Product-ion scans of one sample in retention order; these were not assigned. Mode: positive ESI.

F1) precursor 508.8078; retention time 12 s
112.8951;490 / 164.9232;370 / 180.9009;999 / 196.8742;947 / 290.8866;585 / 306.8588;315 / 320.8055;245 / 322.8389;465 / 338.8103;575 / 344.8259;240 / 354.7816;277 / 380.7995;427 / 414.8181;283 / 432.8332;250

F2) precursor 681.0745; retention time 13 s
60.0579;264 / 112.8955;999 / 114.8927;787 / 196.8732;317 / 322.8341;189 / 338.8127;229 / 396.7750;280 / 430.7911;238 / 448.8097;216 / 454.8174;364 / 488.7446;193 / 512.7687;197 / 556.7640;198 / 574.7731;285

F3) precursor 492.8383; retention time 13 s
112.8955;416 / 164.9283;246 / 180.8989;999 / 196.8755;586 / 212.8474;189 / 228.8958;143 / 244.8711;160 / 282.8397;151 / 300.8610;360 / 304.8327;478 / 306.8646;308 / 322.8424;561 / 338.8082;448 / 346.8658;196

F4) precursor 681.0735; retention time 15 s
60.0585;69 / 119.1045;502 / 133.9884;171 / 135.9869;55 / 155.0807;999 / 157.0777;414 / 177.0628;69 / 217.0808;69 / 229.0136;96 / 231.0109;76 / 239.0607;104 / 253.9454;64 / 299.9720;62 / 348.9709;78

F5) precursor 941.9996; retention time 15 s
119.1043;466 / 135.9868;54 / 155.0806;999 / 156.0822;59 / 157.0778;376 / 349.0458;60 / 354.0726;121 / 411.0934;41 / 468.0841;44 / 469.8196;43 / 469.9971;62 / 471.8947;41 / 471.9927;60 / 472.1137;48

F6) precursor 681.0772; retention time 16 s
60.0569;676 / 119.1042;999 / 141.0872;75 / 155.0809;472 / 157.0776;172 / 177.0641;125 / 178.0853;121 / 213.0400;79 / 217.0801;82 / 255.0374;67 / 265.0635;124 / 324.0387;164 / 326.8613;114 / 383.0932;69

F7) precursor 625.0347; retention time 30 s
477.9888;45 / 540.0057;116 / 622.0290;999 / 623.0311;205

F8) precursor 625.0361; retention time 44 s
540.0056;110 / 622.0289;999 / 623.0323;200

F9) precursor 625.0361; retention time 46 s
477.9900;45 / 540.0062;115 / 622.0292;999 / 623.0322;209

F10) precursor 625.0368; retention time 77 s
477.9897;41 / 540.0067;120 / 622.0289;999 / 623.0315;208

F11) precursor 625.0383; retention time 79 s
477.9897;42 / 540.0058;107 / 622.0289;999 / 623.0317;208

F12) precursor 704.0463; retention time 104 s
80.9483;83 / 602.0139;55 / 622.0354;42 / 639.0112;44 / 644.0089;999 / 645.0153;187

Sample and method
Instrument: maXis
Method: C18 RP-UHPLC, Bruker maXis Impact
Run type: blank
Title: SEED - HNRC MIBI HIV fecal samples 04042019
